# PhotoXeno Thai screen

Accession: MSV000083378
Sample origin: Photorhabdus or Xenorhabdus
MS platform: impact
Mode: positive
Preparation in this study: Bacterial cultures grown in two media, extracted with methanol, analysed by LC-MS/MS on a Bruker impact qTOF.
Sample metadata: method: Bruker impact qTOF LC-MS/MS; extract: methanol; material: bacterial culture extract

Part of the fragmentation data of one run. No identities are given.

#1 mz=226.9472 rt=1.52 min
# +++ [>30%]
158.9646
# ++ [10-30%]
105.0684	108.9863	121.0878	138.0557
# + [<10%]
95.9674	96.1112	114.1277	135.0881	142.0406

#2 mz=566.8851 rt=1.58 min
# +++ [>30%]
158.9637	226.9514
# ++ [10-30%]
156.0022	291.9784	362.9234
# + [<10%]
204.0606	223.9904	227.9572	236.0336	313.9602

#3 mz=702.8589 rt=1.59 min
# +++ [>30%]
158.9662	226.9514
# ++ [10-30%]
195.0035	236.0356	245.9714	291.9776	362.9262	430.9134	616.7883
# + [<10%]
177.9839

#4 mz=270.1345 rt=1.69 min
# +++ [>30%]
163.0868
# ++ [10-30%]
107.0592	135.0914
# + [<10%]
164.0899	270.1379

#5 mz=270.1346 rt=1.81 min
# +++ [>30%]
163.0868
# ++ [10-30%]
135.0912	164.0903
# + [<10%]
107.0595

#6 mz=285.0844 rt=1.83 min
# +++ [>30%]
112.0858	128.1048	132.0795	160.0794	173.0902	191.0872	192.0945	214.0510	220.0891	285.0872

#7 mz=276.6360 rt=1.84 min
# +++ [>30%]
120.0802	128.1072	160.0801	191.0858	192.0949	203.0864	220.0878
# ++ [10-30%]
100.0750	132.0636	182.1189

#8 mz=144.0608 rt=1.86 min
# +++ [>30%]
98.0590	103.0533	117.0561
# ++ [10-30%]
102.0455	105.0413	115.0531	120.0802	128.0478	139.9996	142.0645

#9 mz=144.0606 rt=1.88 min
# +++ [>30%]
98.0590	103.0544	115.0537
# ++ [10-30%]
102.0445	103.0707	107.0457	116.0530	117.0588	117.0664	131.0466

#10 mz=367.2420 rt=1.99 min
# +++ [>30%]
126.1011	129.1010	135.0908	164.0703	286.2054	286.7074	367.2454
# ++ [10-30%]
112.0857	115.0860	239.1872

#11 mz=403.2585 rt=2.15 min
# +++ [>30%]
99.0905	128.1061	156.1014	367.2450	385.2552
# ++ [10-30%]
100.0745	142.0969	170.1286	325.2234	386.2578

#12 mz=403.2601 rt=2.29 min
# +++ [>30%]
99.0905	128.1064	156.1014	367.2449	385.2557
# ++ [10-30%]
100.0746	142.0968	170.1287	325.2228	386.2586

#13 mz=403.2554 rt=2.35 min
# +++ [>30%]
99.0904	128.1062	156.1014	367.2447	385.2552
# ++ [10-30%]
100.0746	142.0966	170.1288	325.2230	386.2585

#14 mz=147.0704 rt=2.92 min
# +++ [>30%]
103.0529
# ++ [10-30%]
104.0561	105.0433
# + [<10%]
95.0487	131.0490	132.0526	143.0748	144.0800

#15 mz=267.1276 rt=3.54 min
# +++ [>30%]
107.0477	267.1315
# ++ [10-30%]
112.0358	134.0263	196.0937
# + [<10%]
98.0576	120.0798	122.0245	138.0644	233.1395

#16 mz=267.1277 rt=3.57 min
# +++ [>30%]
107.0478	112.0358	134.0257	196.0952	267.1306
# ++ [10-30%]
103.0530	110.0702	120.0794	177.0986
# + [<10%]
129.0701

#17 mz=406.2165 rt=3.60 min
# +++ [>30%]
99.0908	100.0751	128.1060	156.1017	170.1294	325.2239	367.2456	385.2558
# ++ [10-30%]
227.1022	386.2577

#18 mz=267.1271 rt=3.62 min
# +++ [>30%]
107.0486	110.0695	112.0355	120.0805	134.0257	186.1104	196.0943
# ++ [10-30%]
128.1064	130.0654	177.1010

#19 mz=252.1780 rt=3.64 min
# +++ [>30%]
193.1333
# ++ [10-30%]
150.0783	151.0860	194.1368
# + [<10%]
121.0754	122.0827	123.0549	123.0902	149.0703	177.1021

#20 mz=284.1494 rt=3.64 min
# +++ [>30%]
177.1021
# ++ [10-30%]
107.0591	149.1067	178.1051
# + [<10%]
95.0585	120.0801	135.0527	192.0928	220.0900	267.1269

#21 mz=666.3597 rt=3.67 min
# +++ [>30%]
657.8499	658.3504
# ++ [10-30%]
227.1389	298.1760	635.8588	636.3556	658.8516	659.3510	666.3632
# + [<10%]
199.1426

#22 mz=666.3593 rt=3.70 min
# +++ [>30%]
657.8495	658.3516
# ++ [10-30%]
227.1386	298.1764	635.8544	636.3546	658.8520	666.3621
# + [<10%]
133.0597	649.3385

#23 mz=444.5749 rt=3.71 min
# +++ [>30%]
133.0603	199.1435	200.1037	227.1388	367.2438	396.8822	421.7589	432.8990	433.2323	438.9029

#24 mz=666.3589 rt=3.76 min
# +++ [>30%]
657.8496	658.3508	666.3615
# ++ [10-30%]
227.1387	298.1764	635.8541	636.3581	658.8533
# + [<10%]
649.3361	659.3533

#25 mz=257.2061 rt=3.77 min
# +++ [>30%]
114.0904	142.0860
# ++ [10-30%]
126.1017	130.0642	132.0436	158.0603	175.0871	188.1755	194.1365	213.1592

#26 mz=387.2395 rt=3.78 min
# +++ [>30%]
367.2448	385.2555	387.2435
# ++ [10-30%]
99.0905	128.1060	156.1013	170.1287	286.2059	325.2235	368.2477

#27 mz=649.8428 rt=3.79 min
# +++ [>30%]
640.8401	641.3342	641.8348	649.8472
# ++ [10-30%]
133.0608	227.1391	298.1754	619.3391	619.8403	642.3362

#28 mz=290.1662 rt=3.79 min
# +++ [>30%]
104.0529	120.0801	128.1064	133.0306	134.0261	150.0583	162.0935	236.1304
# ++ [10-30%]
211.1449	212.1521

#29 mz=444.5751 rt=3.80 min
# +++ [>30%]
100.0746	133.0601	199.1447	227.1391	396.8814	421.7607	432.8996	433.2332	438.9038	439.2363

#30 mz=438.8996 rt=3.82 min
# +++ [>30%]
267.1321
# ++ [10-30%]
110.0702	120.0795	128.1076	129.1022	421.7597
# + [<10%]
100.0742	135.0911	156.1012	196.0936

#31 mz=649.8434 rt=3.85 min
# +++ [>30%]
640.8394	641.3355	641.8350	649.8474
# ++ [10-30%]
227.1392	298.1761	618.8443	619.3398	619.8389	642.3364

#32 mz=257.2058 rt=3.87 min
# +++ [>30%]
114.0904	142.0856
# ++ [10-30%]
188.1759	194.1367	213.1592
# + [<10%]
115.0927	128.1061	175.0874	185.1641	253.1843

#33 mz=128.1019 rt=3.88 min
# +++ [>30%]
95.0685	103.0521	109.0763	123.0549
# ++ [10-30%]
97.0826	107.0570	108.0464	110.0777	115.0533	123.0873

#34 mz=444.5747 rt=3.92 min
# +++ [>30%]
128.1061	156.1016	287.0178	371.1755	385.7119	386.2140	421.7602	422.2637	442.1154	442.2542

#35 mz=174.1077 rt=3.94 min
# +++ [>30%]
128.0612	128.1063	129.0689	132.1005
# ++ [10-30%]
98.0960	108.0806	115.0535	117.0689	127.0533	129.1086

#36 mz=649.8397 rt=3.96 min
# +++ [>30%]
641.3309	641.8322	649.8445
# ++ [10-30%]
227.1390	298.1758	619.3359	619.8374	642.3337
# + [<10%]
133.0601	575.3049

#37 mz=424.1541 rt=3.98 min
# +++ [>30%]
128.1062	134.0264	136.0422	156.1016
# + [<10%]
116.0697	120.0802	129.1082	264.1218	341.1494	389.1708

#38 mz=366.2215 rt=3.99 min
# +++ [>30%]
196.0942
# ++ [10-30%]
128.1069	153.1026	171.1132	212.0589	239.1492	263.1391
# + [<10%]
129.1019	197.0969	230.0678

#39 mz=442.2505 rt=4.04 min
# +++ [>30%]
385.7119	386.2133	442.2538
# ++ [10-30%]
128.1063	287.0199	377.1985	386.7139
# + [<10%]
122.0261	319.6830	421.2548

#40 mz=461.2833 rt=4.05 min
# +++ [>30%]
104.0521	128.1059	156.1017	177.1021	403.2326	445.2588	461.2868
# ++ [10-30%]
99.0900	148.0755	227.1386

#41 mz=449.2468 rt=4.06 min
# +++ [>30%]
133.0599	201.1238	227.1395	241.1546	333.2218	371.1777	401.2196	437.9042	443.9088	447.2756

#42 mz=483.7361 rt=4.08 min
# +++ [>30%]
245.1134	395.2397
# ++ [10-30%]
136.0749	183.1487	211.1445	279.1339	376.1863	395.7404
# + [<10%]
129.1020	195.1134

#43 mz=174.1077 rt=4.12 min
# +++ [>30%]
132.1010
# ++ [10-30%]
115.0535	128.0617	128.1067	129.0685	133.1040
# + [<10%]
117.0707	127.0531

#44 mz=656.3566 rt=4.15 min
# +++ [>30%]
647.8469	648.3452	648.8441
# ++ [10-30%]
227.1393	241.1548	625.8521	626.3488	649.3447	656.3608
# + [<10%]
133.0602

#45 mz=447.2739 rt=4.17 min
# +++ [>30%]
104.0514	365.2297	427.2478	445.2589
# ++ [10-30%]
99.0902	128.1066	201.1228	333.2221	371.1750	385.2263

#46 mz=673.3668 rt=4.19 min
# +++ [>30%]
199.1088	328.1499	441.2329	664.8575	665.3531	665.8547
# ++ [10-30%]
245.1134	413.2451	442.2342	578.8241

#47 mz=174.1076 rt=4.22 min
# +++ [>30%]
132.1015
# ++ [10-30%]
117.0687	128.0607	128.1056
# + [<10%]
104.0492	105.0672	115.0543	129.0699	155.0588

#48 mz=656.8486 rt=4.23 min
# +++ [>30%]
648.3391	648.8409	656.8521
# ++ [10-30%]
227.1389	241.1545	626.3445	626.8446	649.3400
# + [<10%]
298.1761	647.8460

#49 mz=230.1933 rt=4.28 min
# +++ [>30%]
100.0387	101.0215	103.0519	115.0534
# ++ [10-30%]
97.0740	98.9732	116.9672	125.0685	154.0649	173.0415

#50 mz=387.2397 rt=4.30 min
# +++ [>30%]
286.2059	387.2431
# ++ [10-30%]
175.0863	286.7075
# + [<10%]
126.1019	204.0657	221.0920	230.1651	287.2081	378.7292

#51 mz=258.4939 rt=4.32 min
# +++ [>30%]
146.0595	158.0600	175.0865	243.1624
# ++ [10-30%]
112.0858	115.0858	126.1020	188.1508	204.0655	221.1597

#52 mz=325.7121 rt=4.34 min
# +++ [>30%]
104.0518	129.1015	169.1336	226.1549	269.1737
# ++ [10-30%]
116.0699	120.0796	146.0625	150.0582	197.1287

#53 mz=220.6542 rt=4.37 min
# +++ [>30%]
107.0484	120.0804
# ++ [10-30%]
100.0728	103.0532	109.0754	134.0593	134.9548	148.0746	149.0824
# + [<10%]
117.0695

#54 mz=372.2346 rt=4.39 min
# +++ [>30%]
279.1979	372.2376
# + [<10%]
126.1017	159.0917	188.0705	205.0974	230.1650	279.6988	280.2002	342.7138

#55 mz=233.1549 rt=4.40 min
# +++ [>30%]
128.1063	129.1013	159.0926	173.0428	174.0542	177.1384	187.0867	194.1641	220.1450	231.0770

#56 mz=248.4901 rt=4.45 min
# +++ [>30%]
112.0861	115.0855	126.1016	130.0644	146.0595	159.0916	170.0601	188.0707	233.1587
# ++ [10-30%]
132.0797

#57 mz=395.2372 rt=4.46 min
# +++ [>30%]
128.1062	136.0607	148.0611	183.1496	204.1248	211.1439	258.1117	286.1760	395.2416
# ++ [10-30%]
156.1022

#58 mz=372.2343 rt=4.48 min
# +++ [>30%]
372.2377
# ++ [10-30%]
279.1977
# + [<10%]
126.1015	159.0913	188.0708	205.0972	223.1568	225.1703	270.1923	279.6993

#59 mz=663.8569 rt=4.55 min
# +++ [>30%]
372.2381	379.2462	655.3486	655.8495	656.3476	663.8564
# ++ [10-30%]
372.7402	379.7457	633.3505	654.8561

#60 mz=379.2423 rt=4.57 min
# +++ [>30%]
286.2058	379.2454
# + [<10%]
112.0859	126.1019	159.0918	188.0706	205.0971	230.1651	256.2129	286.7072

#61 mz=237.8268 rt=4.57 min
# +++ [>30%]
132.0802	159.0913
# ++ [10-30%]
112.0857	115.0857	120.0801	126.1018	130.0650	158.0857	160.0950	188.1503

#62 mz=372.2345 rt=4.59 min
# +++ [>30%]
279.1979	372.2377
# + [<10%]
112.0864	159.0913	173.0417	188.0702	214.1434	279.6988	342.7145	363.7248

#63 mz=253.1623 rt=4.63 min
# +++ [>30%]
112.0859	126.1018	130.0644	146.0594	159.0916	170.0600	188.0705	188.1506	237.8307
# ++ [10-30%]
115.0857

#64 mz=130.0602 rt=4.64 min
# +++ [>30%]
103.0529	128.0608	130.0639
# ++ [10-30%]
95.0479	102.0456	104.0580	105.0427	115.0543
# + [<10%]
126.0465	127.0541

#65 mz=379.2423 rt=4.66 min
# +++ [>30%]
379.2456
# ++ [10-30%]
286.2057
# + [<10%]
112.0860	126.1018	159.0917	188.0706	205.0972	230.1649	256.2129	286.7072

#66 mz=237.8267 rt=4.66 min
# +++ [>30%]
112.0863	130.0646	159.0917	188.0706
# ++ [10-30%]
115.0865	132.0805	146.0594	157.1081	158.0829	225.1708

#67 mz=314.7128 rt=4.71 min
# +++ [>30%]
114.0903	142.0856	213.1597
# ++ [10-30%]
185.1648	188.1756
# + [<10%]
115.0936	143.0888	150.1292	196.1331	301.2596

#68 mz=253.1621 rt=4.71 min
# +++ [>30%]
112.0859	126.1018	130.0645	159.0916	170.0601	188.0705	188.1506	237.8308	238.1650
# ++ [10-30%]
221.1597

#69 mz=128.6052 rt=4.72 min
# +++ [>30%]
102.0457	103.0525	105.0439	126.0462	127.0548
# ++ [10-30%]
99.0358	104.0555	105.0683	117.0576	125.0096

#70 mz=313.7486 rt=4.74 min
# +++ [>30%]
114.0903	142.0855	213.1595
# ++ [10-30%]
185.1646	188.1755	301.2595	313.7517
# + [<10%]
143.0888	196.1331	220.1675

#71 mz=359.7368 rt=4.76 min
# +++ [>30%]
359.7396
# ++ [10-30%]
286.2055	286.7071
# + [<10%]
112.0856	120.0798	126.1018	230.1654	256.2138	284.2075	330.2147

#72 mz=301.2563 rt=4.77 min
# +++ [>30%]
129.0692
# ++ [10-30%]
115.0539	128.0623	130.0718	133.0646
# + [<10%]
105.0680	131.0774	134.0681	163.0860	189.0555

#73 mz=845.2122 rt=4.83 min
# +++ [>30%]
136.0611	348.0702
# ++ [10-30%]
349.0728
# + [<10%]
137.0634	410.0256	540.0349	845.2130

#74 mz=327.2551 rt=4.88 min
# +++ [>30%]
114.0906	118.0677	142.0857	171.1491	312.2281
# ++ [10-30%]
185.1649	188.1758	199.1442	213.1628	230.1977

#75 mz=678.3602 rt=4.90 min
# +++ [>30%]
97.0264	132.0643	136.0609	348.0726	349.0722	410.0266	669.8391	670.3474	674.3097	678.3673

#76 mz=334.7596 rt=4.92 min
# +++ [>30%]
114.0904	142.0857	185.1649	213.1606	326.2452
# ++ [10-30%]
230.1976	334.7625
# + [<10%]
115.0938	143.0892	327.2484

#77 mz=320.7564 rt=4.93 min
# +++ [>30%]
100.1108	114.0904	142.0857	188.1755	227.1753
# ++ [10-30%]
128.1062	156.1016	185.1650	213.1598	320.7596

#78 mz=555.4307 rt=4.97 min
# +++ [>30%]
114.0908	120.0807	128.1059	142.0860	156.1024	211.1437	213.1617	243.0893	326.2425	555.4342

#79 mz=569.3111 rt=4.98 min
# +++ [>30%]
569.3151
# ++ [10-30%]
169.1326	197.1287	211.1446	310.2131
# + [<10%]
150.0569	183.1484	261.1446	327.1360	457.2663

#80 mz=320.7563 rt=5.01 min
# +++ [>30%]
100.1109	114.0905	128.1063	142.0856	227.1755
# ++ [10-30%]
156.1016	185.1648	188.1755	213.1598	320.7597

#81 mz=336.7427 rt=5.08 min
# +++ [>30%]
100.1108	114.0906	118.0679	142.0857	213.1607
# ++ [10-30%]
185.1648	188.1754	227.1754	326.2458	336.7466

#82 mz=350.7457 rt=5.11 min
# +++ [>30%]
114.0904	118.0676	142.0857	343.2816
# ++ [10-30%]
217.1367	350.7492
# + [<10%]
213.1619	230.1969	245.1317	344.2846

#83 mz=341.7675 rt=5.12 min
# +++ [>30%]
114.0905	142.0858
# ++ [10-30%]
100.1109	185.1648	199.1805	213.1624	227.1761	230.1977	340.2597	341.7705

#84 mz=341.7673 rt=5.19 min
# +++ [>30%]
100.1109	114.0904	142.0857
# ++ [10-30%]
128.1064	185.1648	199.1806	213.1614	227.1758	340.2598	341.7704

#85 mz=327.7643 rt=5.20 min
# +++ [>30%]
100.1110	114.0905	128.1062	142.0857	156.1015
# ++ [10-30%]
188.1760	213.1597	227.1754	327.7673
# + [<10%]
199.1805

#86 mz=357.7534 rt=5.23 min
# +++ [>30%]
100.1109	114.0905	118.0675	134.0264	142.0856
# ++ [10-30%]
128.1063	185.1649	213.1607	343.2808	357.7571

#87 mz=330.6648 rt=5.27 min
# +++ [>30%]
100.1110	114.0906	128.1062	142.0857
# ++ [10-30%]
156.1014	188.1757	213.1606	227.1758
# + [<10%]
101.1144	202.1918

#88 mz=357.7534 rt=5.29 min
# +++ [>30%]
100.1108	114.0904	118.0676	142.0857	343.2814
# ++ [10-30%]
217.1369	231.1523	357.7565
# + [<10%]
213.1609	245.1322

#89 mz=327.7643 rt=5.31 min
# +++ [>30%]
100.1109	114.0903	142.0858
# ++ [10-30%]
128.1060	156.1015	185.1648	202.1917	227.1754	327.7672
# + [<10%]
213.1600

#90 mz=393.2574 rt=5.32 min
# +++ [>30%]
393.2601
# ++ [10-30%]
216.1021
# + [<10%]
99.0428	126.1015	133.0848	136.0613	159.0916	233.1290	245.1645	376.2357

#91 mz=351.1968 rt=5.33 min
# +++ [>30%]
100.1109	114.0905	142.0859
# ++ [10-30%]
128.1064	156.1016	199.1806	227.1775	340.2607	343.2813	348.7789

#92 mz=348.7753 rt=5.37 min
# +++ [>30%]
100.1109	114.0905
# ++ [10-30%]
128.1065	142.0857	156.1015	199.1805	227.1770	340.2602	343.2815	348.7784

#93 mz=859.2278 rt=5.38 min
# +++ [>30%]
136.0611	348.0705
# ++ [10-30%]
349.0732
# + [<10%]
410.0265	540.0347	859.2296

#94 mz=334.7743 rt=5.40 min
# +++ [>30%]
100.1110	128.1064	156.1017
# ++ [10-30%]
114.0903	142.0856	227.1752	334.7755
# + [<10%]
199.1805	202.1912	241.1909

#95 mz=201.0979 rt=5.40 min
# +++ [>30%]
95.0591	115.0533	123.0547
# ++ [10-30%]
117.0559	129.0677	130.0648
# + [<10%]
124.0600	128.0606	141.0696	155.0850

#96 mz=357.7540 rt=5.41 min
# +++ [>30%]
118.0678	142.0856
# ++ [10-30%]
100.1108	102.0661	114.0906	124.0795	132.0650	133.0853	217.1365	357.7563

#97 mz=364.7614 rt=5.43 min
# +++ [>30%]
100.1111	118.0676
# ++ [10-30%]
114.0906	128.1063	133.0852	142.0859	156.1019	199.1802	357.2967	364.7643

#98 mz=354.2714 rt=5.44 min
# +++ [>30%]
100.1111	114.0905	118.0679	128.1062	142.0861
# ++ [10-30%]
101.1144	132.0651	217.1368
# + [<10%]
156.1019	244.2130

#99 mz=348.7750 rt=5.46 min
# +++ [>30%]
100.1109
# ++ [10-30%]
114.0905	128.1062	142.0857	156.1016	227.1768	340.2598	343.2813	348.7784
# + [<10%]
199.1805

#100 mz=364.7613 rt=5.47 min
# +++ [>30%]
100.1109	118.0677	357.2966
# ++ [10-30%]
114.0905	128.1063	142.0857	156.1015	364.7646
# + [<10%]
199.1807	231.1524
